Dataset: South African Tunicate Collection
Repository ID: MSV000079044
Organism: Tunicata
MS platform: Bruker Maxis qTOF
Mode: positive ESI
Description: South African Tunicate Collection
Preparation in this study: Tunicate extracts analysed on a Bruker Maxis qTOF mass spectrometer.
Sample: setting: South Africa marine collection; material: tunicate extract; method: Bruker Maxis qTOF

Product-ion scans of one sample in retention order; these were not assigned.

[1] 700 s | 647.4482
(647.4511, 100)|(645.4859, 4)|(644.5242, 3)|(644.4407, 3)|(644.1177, 2)|
(643.5389, 3)|(609.4250, 3)|(589.4374, 6)|(587.4265, 8)|(537.3342, 3)|
(536.3286, 8)|(535.3251, 21)|(477.3217, 5)|(476.3143, 10)|(475.3052, 9)|
(474.3006, 5)|(425.2075, 3)|(424.2608, 3)|(424.2076, 3)|(423.2003, 15)|
(405.1917, 3)|(366.2021, 2)|(363.1762, 5)|(337.1003, 3)|(311.0732, 6)|
(303.1605, 6)|(267.1640, 2)|(251.0502, 4)|(229.0679, 3)|(213.0725, 7)|
(211.0636, 22)|(193.0514, 5)|(177.0577, 4)|(167.0713, 3)|(165.0524, 4)|
(121.0619, 3)

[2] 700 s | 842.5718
(842.5779, 100)|(840.6327, 6)|(839.6219, 14)|(838.5954, 7)|(785.5689, 7)|
(784.5792, 12)|(783.5483, 13)|(782.5502, 29)|(671.4265, 7)|(670.4361, 7)|
(667.5554, 9)|(365.1701, 7)|(364.1727, 11)|(347.1656, 10)|(346.1667, 27)|
(329.1524, 6)|(328.1531, 5)|(318.1728, 10)|(310.1429, 7)|(300.1626, 9)|
(272.1667, 6)|(265.0932, 6)|(261.1083, 7)|(227.1460, 5)|(199.1082, 8)|
(184.0752, 11)|(146.9865, 8)|(145.0614, 7)|(122.0981, 21)

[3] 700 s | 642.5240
(642.5273, 100)|(640.9179, 12)|(640.5620, 15)|(639.4054, 14)|(535.3221, 33)|
(508.4682, 11)|(506.4755, 32)|(475.2971, 20)|(454.3211, 15)|(423.1954, 10)|
(363.1780, 21)|(331.2151, 15)|(327.1450, 16)|(323.1786, 19)|(253.0707, 13)|
(235.0614, 11)|(211.0618, 35)|(193.0449, 10)|(165.0809, 16)|(165.0547, 26)|
(64.0626, 16)

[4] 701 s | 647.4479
(647.4493, 100)|(645.5139, 5)|(644.5300, 3)|(644.4448, 4)|(644.0706, 2)|
(588.4294, 7)|(587.4305, 7)|(537.3229, 3)|(536.3337, 5)|(535.3236, 16)|
(507.4924, 3)|(476.3072, 4)|(475.2977, 11)|(474.3015, 4)|(425.2035, 5)|
(424.2081, 3)|(423.2022, 5)|(378.2647, 3)|(366.2353, 2)|(364.1793, 3)|
(363.1786, 13)|(349.2391, 2)|(337.1071, 4)|(233.8152, 3)|(223.1626, 2)|
(213.0751, 4)|(212.0636, 5)|(211.0617, 14)|(208.1426, 4)|(207.1375, 7)|
(194.1334, 6)|(193.0493, 4)|(183.0685, 2)|(165.0581, 6)|(149.0578, 3)|
(121.0636, 6)

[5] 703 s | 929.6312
(929.6372, 100)|(927.6730, 6)|(927.6249, 8)|(871.6223, 7)|(870.6329, 17)|
(869.6150, 21)|(868.5953, 20)|(817.5037, 6)|(808.5731, 11)|(757.4970, 10)|
(756.4606, 8)|(735.5280, 6)|(696.4335, 6)|(564.3564, 5)|(563.3719, 9)|
(524.2902, 7)|(479.3138, 11)|(451.2415, 10)|(432.1981, 6)|(391.1908, 7)|
(390.1863, 16)|(372.1761, 11)|(367.1805, 6)|(354.1690, 5)|(345.1722, 7)|
(344.1944, 13)|(332.1499, 13)|(326.1768, 10)|(321.1875, 5)|(308.1668, 6)|
(303.1748, 5)

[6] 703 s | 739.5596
(739.5618, 66)|(737.5071, 39)|(684.5211, 60)|(683.5006, 15)|(682.5010, 31)|
(665.4935, 25)|(632.4200, 74)|(631.3979, 33)|(630.3940, 24)|(602.5566, 15)|
(576.4303, 21)|(575.4274, 63)|(572.3880, 55)|(550.4139, 20)|(518.2660, 21)|
(515.2982, 23)|(493.3628, 15)|(460.2683, 24)|(459.3731, 19)|(459.2436, 17)|
(458.2369, 17)|(405.2425, 20)|(308.1507, 100)|(290.1410, 36)|(288.1190, 16)|
(280.1573, 17)|(278.1346, 15)|(272.1252, 17)|(251.0888, 26)|(248.1250, 18)|
(244.1364, 37)|(242.1256, 20)|(237.2154, 20)|(227.1964, 15)|(225.1422, 20)|
(205.0848, 15)

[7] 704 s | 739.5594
(739.5642, 83)|(737.5312, 36)|(736.6296, 23)|(736.5714, 17)|(736.5239, 28)|
(684.5136, 72)|(682.4913, 28)|(632.4033, 37)|(630.3883, 20)|(627.4311, 19)|
(576.4401, 36)|(575.4291, 100)|(572.3911, 32)|(570.3801, 37)|(553.3705, 40)|
(550.4190, 36)|(520.3016, 18)|(518.2910, 24)|(515.3129, 19)|(463.3117, 30)|
(460.2613, 17)|(458.2483, 22)|(391.2832, 36)|(382.1755, 19)|(381.2284, 24)|
(375.2054, 19)|(324.1520, 20)|(308.1524, 41)|(290.1425, 26)|(269.1069, 18)|
(266.1439, 22)|(251.0956, 63)|(248.1324, 19)|(234.1529, 16)|(216.1416, 32)|
(121.0654, 27)

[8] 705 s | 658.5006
(658.5007, 50)|(656.4875, 22)|(602.4446, 13)|(601.4449, 32)|(550.3435, 9)|
(549.3412, 43)|(546.3763, 11)|(544.3642, 6)|(490.3242, 7)|(489.3198, 30)|
(467.3395, 9)|(438.2183, 4)|(437.2126, 15)|(432.2347, 7)|(378.1990, 4)|
(377.1941, 18)|(355.2141, 5)|(325.0887, 5)|(265.0674, 5)|(226.0804, 10)|
(225.0776, 100)|(207.0658, 34)|(197.0828, 7)|(189.0547, 7)|(180.0709, 5)|
(179.0710, 16)|(161.0609, 15)|(133.0651, 7)

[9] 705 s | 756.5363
(756.5386, 100)|(754.5824, 5)|(753.5706, 4)|(752.6111, 4)|(752.5331, 6)|
(738.5740, 6)|(713.3672, 3)|(698.5087, 6)|(697.5273, 5)|(696.5262, 20)|
(655.4230, 5)|(644.4081, 10)|(586.3889, 4)|(585.3882, 4)|(584.4423, 6)|
(584.3945, 17)|(533.3049, 4)|(529.5015, 5)|(475.2675, 4)|(473.2668, 5)|
(472.2728, 5)|(467.3471, 4)|(364.1765, 4)|(360.1340, 6)|(346.1778, 3)|
(338.1609, 3)|(320.1513, 36)|(317.1798, 3)|(303.1483, 3)|(302.1395, 4)|
(274.1412, 5)|(256.1387, 10)|(246.1497, 6)|(184.0751, 4)|(183.0691, 4)|
(122.0933, 7)

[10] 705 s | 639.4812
(639.4904, 4)|(637.3742, 7)|(470.9716, 5)|(469.3652, 4)|(468.3378, 5)|
(467.3360, 18)|(356.2141, 8)|(355.2116, 20)|(288.2632, 6)|(282.1414, 9)|
(267.2138, 5)|(265.1253, 8)|(264.1198, 12)|(243.0850, 27)|(227.0861, 5)|
(226.0786, 11)|(225.0767, 100)|(208.1341, 4)|(208.0668, 6)|(207.0659, 20)|
(197.0817, 10)|(190.0604, 9)|(189.0548, 16)|(180.0730, 10)|(179.0703, 32)|
(161.0606, 17)|(154.9293, 5)|(151.0735, 7)|(145.1734, 7)|(141.9944, 6)|
(135.0747, 5)|(133.0686, 8)

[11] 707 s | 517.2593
(517.2616, 100)|(515.3357, 5)|(514.4075, 5)|(503.2381, 5)|(502.2445, 5)|
(501.2214, 8)|(489.2730, 6)|(489.2220, 9)|(488.2182, 12)|(487.2074, 6)|
(471.2282, 5)|(462.2782, 5)

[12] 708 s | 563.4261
(563.4279, 100)|(561.3964, 35)|(560.3864, 6)|(515.2559, 10)|(510.3425, 13)|
(474.3540, 14)|(452.3008, 10)|(351.2260, 6)|(349.2141, 10)|(339.2241, 6)|
(339.1819, 12)|(320.1470, 10)|(311.2937, 8)|(310.3123, 7)|(282.2791, 6)|
(228.1837, 7)|(207.1195, 7)|(189.1291, 6)|(183.1139, 6)|(180.1008, 8)|
(177.1012, 8)|(175.0365, 8)|(171.1161, 7)|(169.0994, 7)|(167.0853, 9)|
(165.0734, 10)|(159.1157, 6)|(147.1148, 14)|(145.1013, 26)|(137.0914, 10)

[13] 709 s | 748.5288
(748.5287, 100)|(745.5403, 8)|(710.3813, 6)|(709.3821, 6)|(689.5161, 7)|
(688.5092, 26)|(687.4738, 9)|(668.5247, 7)|(666.5303, 13)|(577.3615, 7)|
(576.3851, 14)|(563.4099, 6)|(562.4160, 19)|(555.4058, 6)|(554.4078, 15)|
(534.3260, 7)|(465.2674, 6)|(450.2833, 7)|(442.2831, 11)|(402.2621, 7)|
(340.2119, 6)|(320.1534, 33)|(312.2145, 8)|(302.1391, 12)|(275.1590, 9)|
(274.1391, 10)|(256.1340, 8)|(252.0940, 6)|(251.0938, 20)|(246.1451, 7)|
(234.0872, 7)|(233.0845, 13)|(228.1391, 8)|(228.0878, 14)|(219.7966, 6)|
(205.0843, 9)

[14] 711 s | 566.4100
(566.4132, 100)|(563.8882, 34)|(563.3934, 35)|(511.3600, 22)|(474.3427, 40)|
(419.2772, 24)|(359.3441, 45)|(347.3524, 34)|(310.3080, 22)|(282.2717, 23)|
(254.2031, 31)|(251.1842, 32)|(249.1682, 30)|(238.1713, 24)|(227.1382, 22)|
(222.1378, 22)|(197.1319, 78)|(183.1205, 34)|(175.1152, 44)|(169.1066, 34)|
(165.1703, 33)|(157.0966, 28)|(151.1131, 33)|(146.1041, 26)|(145.1058, 31)|
(143.0863, 47)|(135.1203, 31)|(121.1030, 26)

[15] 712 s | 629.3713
(629.3702, 100)|(476.8500, 6)|(223.2181, 6)

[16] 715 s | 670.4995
(670.5012, 100)|(608.3959, 6)|(560.3606, 5)|(559.3807, 8)|(558.3782, 23)|
(446.2538, 12)|(428.2363, 4)|(337.2432, 10)|(334.1189, 4)

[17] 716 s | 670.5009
(670.5028, 100)|(560.3835, 3)|(559.3793, 15)|(558.3796, 38)|(558.2359, 2)|
(448.2543, 2)|(447.2536, 6)|(446.2525, 20)|(428.2437, 5)|(334.1277, 5)|
(316.1143, 2)

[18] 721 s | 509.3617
(509.3631, 100)|(507.3215, 9)|(507.2601, 4)|(390.0308, 6)

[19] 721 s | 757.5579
(755.8312, 58)|(755.4872, 31)|(753.4385, 26)|(677.5139, 41)|(649.3945, 26)|
(645.4403, 100)|(543.3680, 30)|(533.3249, 40)|(516.3884, 30)|(515.3815, 54)|
(432.2432, 63)|(431.2578, 34)|(403.2557, 26)|(381.1604, 28)|(372.0982, 44)|
(371.1016, 33)|(346.6550, 38)|(302.1374, 28)|(299.0976, 50)|(299.0603, 29)|
(274.1436, 28)|(266.9929, 58)|(225.0484, 77)|(154.1652, 40)

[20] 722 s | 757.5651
(757.5696, 100)|(755.8423, 11)|(755.6821, 5)|(755.6367, 5)|(755.5410, 9)|
(696.5212, 5)|(692.4965, 5)|(647.4423, 5)|(646.4464, 7)|(645.4450, 23)|
(644.4076, 5)|(584.3823, 5)|(547.4755, 8)|(544.3632, 6)|(516.3828, 11)|
(515.3839, 18)|(501.3275, 5)|(432.2304, 7)|(403.2378, 5)|(376.2536, 4)|
(371.1078, 10)|(356.0743, 4)|(355.0701, 9)|(320.1512, 5)|(302.1363, 4)|
(302.1070, 6)|(300.0616, 8)|(299.0674, 8)|(297.0865, 6)|(285.0056, 5)|
(274.1399, 12)|(268.0169, 6)|(256.1353, 5)|(224.0658, 7)|(223.0678, 13)|
(184.0759, 5)

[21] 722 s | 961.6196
(961.6212, 100)|(959.6642, 44)|(958.6552, 56)|(958.1938, 7)|(957.6410, 8)|
(902.6116, 10)|(901.6172, 14)|(899.6349, 9)|(898.6409, 9)|(782.5472, 9)|
(730.4643, 5)|(674.3776, 5)|(575.4286, 7)|(423.1879, 9)|(411.1525, 8)|
(409.1668, 8)|(407.1959, 5)|(406.1942, 8)|(405.1956, 9)|(388.1649, 8)|
(378.1870, 5)|(368.1398, 6)|(367.1305, 11)|(350.1331, 9)|(349.1298, 41)|
(331.1163, 18)|(321.1334, 5)|(314.1646, 7)|(303.1225, 10)|(287.1212, 5)|
(285.1175, 9)|(283.9969, 6)|(257.1085, 5)|(229.1289, 5)|(211.1152, 8)|
(198.1047, 7)

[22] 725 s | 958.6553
(958.6559, 100)|(956.6451, 15)|(955.6770, 10)|(954.6689, 10)|(901.6166, 7)|
(901.5728, 6)|(899.6331, 12)|(898.6452, 8)|(842.5659, 5)|(789.4728, 5)|
(479.2601, 9)|(406.1877, 21)|(388.1671, 5)|(387.1592, 7)|(367.1334, 10)|
(349.1310, 13)|(342.1667, 9)|(332.1196, 5)|(331.1295, 5)|(314.1644, 5)|
(303.1312, 6)|(285.1230, 10)|(257.1223, 5)|(190.0897, 7)

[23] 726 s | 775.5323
(775.5351, 100)|(773.5286, 5)|(772.5676, 4)|(761.2469, 5)|(720.4816, 6)|
(717.5449, 6)|(665.4284, 6)|(664.4127, 13)|(663.4041, 14)|(615.5684, 6)|
(614.5736, 16)|(596.5562, 6)|(579.5565, 4)|(551.2919, 6)|(477.2169, 7)|
(457.3387, 6)|(289.1184, 5)|(285.0951, 7)|(268.0943, 6)|(267.0891, 15)|
(265.0760, 8)|(254.2492, 4)|(239.0843, 4)|(236.2357, 4)|(221.0794, 4)|
(195.0770, 5)|(184.0732, 7)

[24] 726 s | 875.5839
(875.5864, 100)|(873.6260, 38)|(872.7527, 7)|(872.6229, 46)|(871.6520, 7)|
(871.6047, 6)|(817.5604, 4)|(816.5776, 8)|(815.5682, 22)|(813.6022, 4)|
(812.5984, 6)|(764.4946, 7)|(762.5098, 4)|(755.5525, 6)|(705.4976, 5)|
(703.4357, 4)|(573.2939, 5)|(531.3038, 5)|(380.1623, 5)|(379.1828, 7)|
(374.1971, 4)|(362.1599, 7)|(324.1223, 6)|(323.1161, 27)|(319.1947, 6)|
(306.1064, 4)|(305.1102, 30)|(289.1481, 4)|(287.0950, 4)|(277.1080, 5)|
(260.1153, 9)|(259.1004, 7)|(249.1522, 5)|(231.1029, 6)|(186.1375, 5)|
(122.0942, 5)

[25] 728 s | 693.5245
(693.5260, 100)|(691.5048, 12)|(690.5080, 8)|(689.5265, 7)|(622.4276, 4)|
(411.2781, 7)|(296.3432, 6)

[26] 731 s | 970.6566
(970.6623, 100)|(912.6476, 6)|(911.6597, 10)|(910.6493, 7)|(799.6103, 5)|
(494.2710, 7)|(419.1863, 5)|(418.1847, 16)|(372.1871, 5)|(356.1878, 5)|
(354.1769, 5)|(344.2025, 8)|(309.1310, 7)|(282.2043, 8)|(208.1357, 7)

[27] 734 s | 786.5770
(786.5813, 100)|(784.6750, 8)|(784.5668, 80)|(783.5874, 17)|(783.5098, 8)|
(782.5447, 12)|(731.5316, 9)|(729.5266, 17)|(679.4590, 15)|(678.4278, 28)|
(677.4239, 68)|(675.4552, 10)|(674.4653, 26)|(673.4383, 11)|(672.4272, 11)|
(664.4600, 8)|(617.3969, 12)|(565.3041, 9)|(562.3335, 11)|(561.3296, 8)|
(548.3956, 11)|(506.2869, 15)|(493.3207, 15)|(465.2438, 12)|(436.2787, 13)|
(301.7106, 13)|(280.0911, 19)|(279.0883, 32)|(251.0996, 10)|(235.0995, 17)|
(184.0757, 14)|(122.0968, 12)

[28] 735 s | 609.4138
(609.4170, 100)|(607.3888, 3)|(606.6702, 3)|(606.5865, 2)|(606.4252, 3)|
(441.2675, 2)|(441.2256, 5)|(370.2355, 3)|(369.2130, 6)|(301.1372, 3)|
(164.9229, 4)

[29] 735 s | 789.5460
(789.5493, 100)|(787.5905, 21)|(787.0547, 3)|(786.5907, 18)|(786.0504, 7)|
(785.5682, 5)|(730.5261, 4)|(729.5311, 3)|(679.4475, 3)|(678.4322, 7)|
(677.4234, 16)|(675.4709, 6)|(647.5031, 4)|(618.3918, 5)|(617.4036, 5)|
(566.3268, 4)|(565.3004, 4)|(563.3333, 4)|(562.3499, 3)|(547.2912, 6)|
(518.8382, 4)|(513.2208, 3)|(506.2812, 5)|(505.2789, 8)|(465.2393, 3)|
(450.2253, 4)|(435.1587, 3)|(393.1674, 5)|(347.2214, 4)|(305.2147, 3)|
(280.0941, 5)|(279.0883, 10)|(236.0991, 5)|(235.0957, 3)|(128.1155, 3)|
(122.1005, 3)

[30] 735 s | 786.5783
(786.5883, 100)|(784.6865, 12)|(784.5649, 12)|(783.6149, 11)|(783.4244, 6)|
(730.5357, 9)|(729.5187, 16)|(679.4128, 11)|(678.4392, 12)|(677.4313, 29)|
(675.4586, 10)|(674.4575, 17)|(672.4509, 14)|(617.3996, 7)|(577.3600, 5)|
(566.3314, 9)|(562.3386, 15)|(544.3152, 5)|(505.2693, 6)|(393.1505, 6)|
(376.1833, 7)|(353.1594, 9)|(351.2095, 9)|(348.1812, 6)|(291.2153, 8)|
(279.0853, 25)|(235.0992, 7)|(207.1036, 6)|(184.0758, 21)|(122.0961, 6)

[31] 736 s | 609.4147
(609.4166, 100)|(607.5789, 1)|(606.4247, 1)|(606.3494, 1)|(596.1254, 1)|
(580.0510, 1)|(443.2256, 1)|(442.2292, 1)|(441.2290, 3)|(370.2099, 1)|
(369.2059, 2)|(213.8144, 1)|(206.9749, 1)

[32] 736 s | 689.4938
(689.4985, 100)|(687.5152, 14)|(687.4755, 8)|(687.3611, 5)|(687.1291, 8)|
(686.4503, 11)|(685.6298, 4)|(609.4210, 6)|(584.5037, 6)|(580.3879, 5)|
(579.3840, 11)|(578.3729, 30)|(577.3684, 35)|(496.3284, 5)|(466.2518, 4)|
(465.2447, 18)|(403.2433, 8)|(273.1962, 7)|(257.8339, 7)

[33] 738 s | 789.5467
(789.5490, 100)|(788.0182, 1)|(787.5892, 6)|(786.5848, 10)|(733.4815, 1)|
(731.5378, 3)|(730.5306, 6)|(729.5275, 12)|(679.4288, 2)|(678.4254, 3)|
(677.4221, 11)|(675.4622, 1)|(674.4603, 1)|(673.4618, 1)|(618.4073, 3)|
(617.4019, 7)|(565.2883, 3)|(561.3339, 1)|(547.2903, 1)|(505.2791, 4)|
(353.1602, 1)|(298.1003, 2)|(297.0979, 6)|(280.0896, 3)|(279.0865, 18)|
(261.0760, 3)|(251.0930, 2)|(236.0998, 2)|(235.0971, 7)|(233.0802, 4)|
(217.0876, 2)|(215.0748, 1)|(207.1024, 4)|(205.0870, 1)|(189.0922, 3)|
(187.0754, 2)

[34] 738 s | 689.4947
(689.4965, 100)|(687.6521, 4)|(687.4357, 5)|(686.5942, 4)|(605.4034, 4)|
(585.5212, 7)|(584.5177, 4)|(579.3869, 6)|(578.3734, 9)|(577.3725, 21)|
(467.2622, 4)|(465.2501, 10)|(452.3327, 5)|(288.1819, 5)

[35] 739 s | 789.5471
(789.5502, 100)|(787.5873, 7)|(786.5870, 8)|(731.5291, 2)|(730.5331, 7)|
(729.5297, 14)|(679.4352, 2)|(678.4258, 4)|(677.4260, 10)|(675.4628, 2)|
(674.4617, 3)|(619.4050, 1)|(618.4071, 4)|(617.4044, 10)|(565.3003, 2)|
(506.2788, 1)|(505.2774, 4)|(353.1604, 2)|(317.1738, 2)|(305.1696, 1)|
(298.0994, 2)|(297.0974, 7)|(281.0939, 1)|(280.0891, 5)|(279.0890, 27)|
(261.0771, 3)|(251.0940, 3)|(236.1016, 2)|(235.0983, 5)|(233.0809, 3)|
(217.0884, 2)|(208.1094, 1)|(207.1006, 7)|(205.0887, 2)|(189.0919, 3)|
(187.0794, 1)

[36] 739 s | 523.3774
(523.3800, 100)|(521.3060, 3)|(520.7468, 6)|(507.4894, 5)|(130.1584, 5)

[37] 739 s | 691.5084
(691.5128, 100)|(689.6273, 2)|(689.4977, 26)|(688.6437, 2)|(581.4055, 3)|
(580.3909, 4)|(579.3861, 19)|(578.3770, 4)|(577.3713, 8)|(505.3438, 2)|
(468.2590, 4)|(467.2616, 5)|(466.2561, 2)|(438.2827, 2)|(382.7242, 2)|
(355.1322, 3)|(353.1388, 3)|(341.2292, 2)|(308.8614, 2)|(267.8546, 3)|
(238.8233, 3)

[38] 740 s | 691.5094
(691.5128, 100)|(689.6523, 3)|(689.4977, 28)|(679.9261, 2)|(635.4416, 2)|
(582.3988, 2)|(581.3893, 3)|(580.3884, 9)|(579.3837, 21)|(578.3754, 3)|
(577.3681, 7)|(468.2664, 3)|(467.2628, 6)|(465.2467, 6)|(354.9948, 2)|
(353.1167, 3)|(281.8464, 2)|(241.0704, 2)|(206.1402, 2)

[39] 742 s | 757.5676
(757.5684, 100)|(754.5837, 4)|(692.5034, 6)|(691.5226, 4)|(646.4539, 6)|
(645.4456, 26)|(544.3637, 6)|(543.3823, 7)|(516.3867, 9)|(515.3776, 7)|
(500.3845, 4)|(471.3208, 5)|(432.2358, 13)|(431.2519, 8)|(377.2417, 4)|
(376.2508, 5)|(282.8722, 8)|(199.1728, 6)|(184.0760, 5)

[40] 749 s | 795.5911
(795.5952, 100)|(793.7513, 6)|(793.5692, 13)|(792.5612, 9)|(791.6357, 9)|
(791.5534, 25)|(761.6133, 6)|(687.4594, 9)|(686.4526, 11)|(575.3163, 5)|
(574.3374, 15)|(556.3359, 5)|(297.0997, 6)|(279.0861, 6)|(258.1501, 6)
